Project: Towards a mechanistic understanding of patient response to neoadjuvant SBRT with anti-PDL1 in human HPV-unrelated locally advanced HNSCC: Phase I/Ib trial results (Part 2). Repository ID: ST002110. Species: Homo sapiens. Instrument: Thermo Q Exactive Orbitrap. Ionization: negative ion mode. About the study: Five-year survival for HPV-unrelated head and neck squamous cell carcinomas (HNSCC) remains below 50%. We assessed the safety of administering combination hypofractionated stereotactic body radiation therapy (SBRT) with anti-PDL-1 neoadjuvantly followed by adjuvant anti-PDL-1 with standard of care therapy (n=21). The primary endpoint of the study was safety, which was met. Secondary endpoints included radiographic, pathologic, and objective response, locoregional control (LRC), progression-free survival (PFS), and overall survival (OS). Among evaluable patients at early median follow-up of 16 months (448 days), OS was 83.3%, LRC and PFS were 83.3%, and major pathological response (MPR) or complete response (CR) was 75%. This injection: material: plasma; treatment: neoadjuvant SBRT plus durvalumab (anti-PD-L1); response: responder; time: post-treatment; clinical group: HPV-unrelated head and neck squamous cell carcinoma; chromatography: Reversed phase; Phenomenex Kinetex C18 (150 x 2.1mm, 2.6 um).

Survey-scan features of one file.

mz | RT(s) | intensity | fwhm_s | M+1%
75.027 | 70 | 5.5e3 | 2 | -
133.013 | 70 | 4.6e3 | 3 | -
98.011 | 72 | 9.4e3 | 37 | -
163.025 | 72 | 4.8e3 | 4 | -
345.003 | 73 | 1.1e4 | 4 | -
106.003 | 73 | 5.3e3 | 7 | -
152.034 | 74 | 4.6e3 | 5 | -
180.077 | 74 | 4.4e3 | 3 | -
176.949 | 74 | 9.9e3 | 49 | -
154.025 | 74 | 6.8e3 | 43 | -
105.029 | 74 | 6.1e3 | 10 | -
157.024 | 74 | 4.1e3 | 4 | -
158.089 | 74 | 4.1e3 | 4 | -
111.019 | 75 | 8.5e4 | 52 | -
72.992 | 75 | 7.7e4 | 54 | -
174.889 | 75 | 3.1e4 | 40 | -
138.030 | 75 | 2.9e4 | 52 | -
150.030 | 75 | 2.3e4 | 54 | -
79.029 | 75 | 2.0e4 | 60 | -
135.019 | 75 | 1.7e4 | 53 | -
76.002 | 75 | 1.2e4 | 53 | -
289.995 | 75 | 1.1e4 | 40 | -
177.077 | 75 | 8.1e3 | 29 | -
264.836 | 75 | 8.1e3 | 44 | -
325.818 | 75 | 7.2e3 | 3 | -
218.959 | 75 | 7.0e3 | 26 | -
172.141 | 75 | 6.9e3 | 11 | -
232.975 | 75 | 6.8e3 | 21 | -
147.920 | 75 | 6.6e3 | 30 | -
306.960 | 75 | 6.2e3 | 5 | -
117.044 | 75 | 6.1e3 | 9 | -
204.063 | 75 | 5.9e3 | 6 | -
176.969 | 75 | 5.9e3 | 27 | -
199.097 | 75 | 5.3e3 | 7 | -
139.039 | 75 | 5.2e3 | 4 | -
86.006 | 75 | 5.0e3 | 6 | -
154.086 | 75 | 4.9e3 | 4 | -
169.122 | 75 | 4.5e3 | 4 | -
167.070 | 75 | 4.3e3 | 4 | -
66.008 | 75 | 4.6e4 | 41 | -
